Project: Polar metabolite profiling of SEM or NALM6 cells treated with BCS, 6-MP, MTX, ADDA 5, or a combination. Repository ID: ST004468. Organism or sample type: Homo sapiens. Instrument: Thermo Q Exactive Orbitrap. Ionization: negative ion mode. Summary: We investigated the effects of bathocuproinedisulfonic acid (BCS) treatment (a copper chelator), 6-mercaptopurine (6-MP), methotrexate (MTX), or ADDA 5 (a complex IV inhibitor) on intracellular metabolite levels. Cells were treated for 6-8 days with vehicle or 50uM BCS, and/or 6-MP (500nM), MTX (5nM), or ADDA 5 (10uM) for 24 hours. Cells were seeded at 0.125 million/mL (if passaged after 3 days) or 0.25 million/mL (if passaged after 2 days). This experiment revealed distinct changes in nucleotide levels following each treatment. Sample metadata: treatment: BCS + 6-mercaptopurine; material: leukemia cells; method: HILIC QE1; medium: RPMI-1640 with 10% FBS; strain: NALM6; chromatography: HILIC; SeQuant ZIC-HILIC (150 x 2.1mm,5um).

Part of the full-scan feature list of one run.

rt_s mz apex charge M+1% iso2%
366 247.028 4.4e5 - - -
366 272.041 4.3e5 - - -
366 300.036 4.3e5 - - -
366 569.060 4.3e5 - - -
370 293.052 4.7e6 - - -
370 190.094 4.6e6 - - -
370 233.031 4.1e6 - - -
370 228.997 3.0e6 - - -
370 322.003 2.8e6 - - -
370 213.041 2.0e6 - - -
370 192.052 1.9e6 - - -
370 242.029 1.6e6 - - -
370 201.088 1.1e6 - - -
370 181.062 9.8e5 - - -
370 127.040 7.3e5 - - -
370 171.041 6.6e5 - - -
370 155.035 6.5e5 - - -
370 170.046 6.3e5 - - -
370 272.003 5.8e5 - - -
370 154.023 5.5e5 - - -
370 200.104 5.5e5 - - -
370 121.030 5.4e5 - - -
370 186.087 4.9e5 - - -
370 199.025 4.7e5 - - -
370 169.062 4.7e5 - - -
371 335.017 4.9e6 - - -
372 243.051 1.2e6 - - -
372 152.035 1.2e6 - - -
372 212.057 7.0e5 - - -
372 169.014 4.9e5 - - -
372 139.004 4.5e5 - - -
374 129.031 7.7e5 - - -
375 319.079 9.9e5 - - -
375 85.030 4.4e6 - - -
375 270.008 4.1e6 1 7 -
375 390.037 4.1e6 - - -
375 304.036 4.0e6 - - -
375 323.062 3.5e6 1 15 -
375 206.031 3.2e6 - - -
375 382.064 2.6e6 - - -
375 230.067 2.4e6 1 10 -
375 86.025 2.3e6 - - -
375 189.052 1.9e6 - - -
375 390.050 1.7e6 - - -
375 406.044 1.7e6 - - -
375 259.046 1.7e6 - - -
375 409.044 1.7e6 - - -
375 255.233 1.6e6 - - -
375 455.041 1.5e6 - - -
375 215.020 1.5e6 - - -
375 406.068 1.4e6 - - -
375 262.057 1.3e6 - - -
375 100.041 1.3e6 - - -
375 426.938 1.2e6 - - -
375 183.041 1.1e6 - - -
375 375.075 1.1e6 1 5 -
375 308.982 1.1e6 - - -
375 320.044 9.8e5 - - -
375 152.059 9.4e5 - - -
375 397.042 9.1e5 - - -
375 363.038 8.4e5 - - -
375 335.043 7.7e5 - - -
375 323.043 7.7e5 - - -
375 234.062 7.7e5 - - -
375 158.046 7.4e5 - - -
375 286.057 7.3e5 - - -
375 229.036 7.2e5 - - -
375 511.076 7.2e5 - - -
375 131.035 7.2e5 - - -
375 183.013 6.3e5 - - -
375 406.993 6.1e5 - - -
375 216.015 6.0e5 - - -
375 231.013 5.8e5 - - -
375 328.051 5.8e5 - - -
375 332.063 5.7e5 - - -
375 242.177 5.6e5 - - -
375 130.009 5.5e5 - - -
375 408.048 5.4e5 - - -
375 337.013 5.2e5 - - -
375 437.075 5.2e5 - - -
375 294.994 5.1e5 - - -
375 228.052 5.1e5 - - -
375 245.982 5.0e5 - - -
375 411.068 4.9e5 - - -
375 474.087 4.9e5 - - -
375 365.054 4.8e5 - - -
375 404.045 4.8e5 - - -
375 117.067 4.6e5 - - -
375 689.026 4.6e5 - - -
375 190.027 4.6e5 - - -
375 389.054 4.5e5 - - -
375 508.076 4.5e5 - - -
375 131.024 4.5e5 - - -
375 514.031 4.5e5 - - -
375 353.993 4.3e5 - - -
380 493.065 6.3e6 1 19 5
380 138.020 6.2e6 - - -
380 335.017 5.9e6 1 15 7
380 293.052 5.8e6 1 11 -
380 364.991 5.6e6 1 14 14
380 229.987 4.8e6 - - -
380 327.048 4.3e6 - - -
380 350.976 4.2e6 1 10 10
380 320.063 4.1e6 - - -
380 152.989 3.9e6 - - -
380 304.036 3.8e6 - - -
380 181.992 3.8e6 - - -
380 407.064 3.8e6 1 9 -
380 110.991 3.5e6 - - -
380 245.972 3.5e6 - - -
380 790.939 3.3e6 - - -
380 390.037 3.2e6 - - -
380 403.061 2.9e6 1 13 -
380 382.966 2.7e6 - - -
380 390.050 2.6e6 1 13 -
380 155.993 2.6e6 - - -
380 276.988 2.5e6 - - -
380 257.031 2.4e6 1 11 -
380 298.003 2.4e6 - - -
380 275.014 2.1e6 1 14 -
380 122.991 2.1e6 - - -
380 275.980 2.0e6 - - -
380 409.044 2.0e6 1 20 16
380 426.938 2.0e6 - - -
380 123.057 2.0e6 - - -
380 260.993 1.9e6 - - -
380 586.993 1.9e6 1 19 -
380 130.022 1.9e6 - - -
380 455.041 1.8e6 1 20 -
380 273.977 1.7e6 - - -
380 303.975 1.7e6 - - -
380 364.052 1.6e6 - - -
380 406.044 1.6e6 1 15 24
380 168.984 1.6e6 - - -
380 362.994 1.5e6 1 15 -
380 381.080 1.4e6 - - -
380 151.996 1.3e6 - - -
380 275.997 1.3e6 - - -
380 229.977 1.3e6 - - -
380 228.013 1.3e6 - - -
380 245.031 1.3e6 - - -
380 410.961 1.3e6 - - -
380 492.067 1.2e6 - - -
380 320.044 1.2e6 - - -
380 232.974 1.1e6 - - -
380 205.987 1.1e6 - - -
380 304.049 1.1e6 - - -
380 231.990 1.0e6 - - -
380 449.075 8.9e5 - - -
380 380.987 8.7e5 - - -
380 269.039 8.7e5 - - -
380 229.036 8.5e5 - - -
380 625.950 8.0e5 - - -
380 233.982 7.8e5 - - -
380 351.012 7.8e5 - - -
380 261.981 7.6e5 - - -
380 323.043 7.4e5 - - -
380 406.068 7.2e5 - - -
380 294.994 7.2e5 - - -
380 277.038 7.1e5 - - -
380 263.023 7.0e5 - - -
380 319.988 7.0e5 - - -
380 375.075 6.9e5 - - -
380 248.046 6.9e5 - - -
380 389.054 6.8e5 - - -
380 303.036 6.6e5 - - -
380 222.062 5.9e5 - - -
380 511.076 5.8e5 - - -
380 243.063 5.8e5 - - -
380 277.995 5.4e5 - - -
380 272.003 5.4e5 - - -
380 350.073 5.3e5 - - -
380 319.048 5.2e5 - - -
380 271.012 5.1e5 - - -
380 321.986 5.1e5 - - -
380 261.967 5.1e5 - - -
380 193.008 5.0e5 - - -
380 125.036 4.9e5 - - -
380 405.048 4.9e5 - - -
380 126.986 4.9e5 - - -
380 595.097 4.8e5 1 48 -
380 689.025 4.8e5 - - -
380 321.047 4.8e5 - - -
380 433.045 4.7e5 - - -
380 311.089 4.5e5 - - -
380 356.987 4.5e5 - - -
380 233.048 4.4e5 - - -
380 275.022 4.3e5 - - -
380 587.111 4.3e5 - - -
380 492.083 4.2e5 - - -
382 167.005 2.7e6 - - -
382 162.041 1.8e6 - - -
382 126.020 1.5e6 - - -
382 118.015 1.3e6 - - -
382 549.988 8.0e5 - - -
382 346.079 6.9e5 - - -
382 182.046 6.6e5 - - -
382 74.025 5.5e5 - - -
382 157.123 5.1e5 - - -
382 187.073 5.1e5 - - -
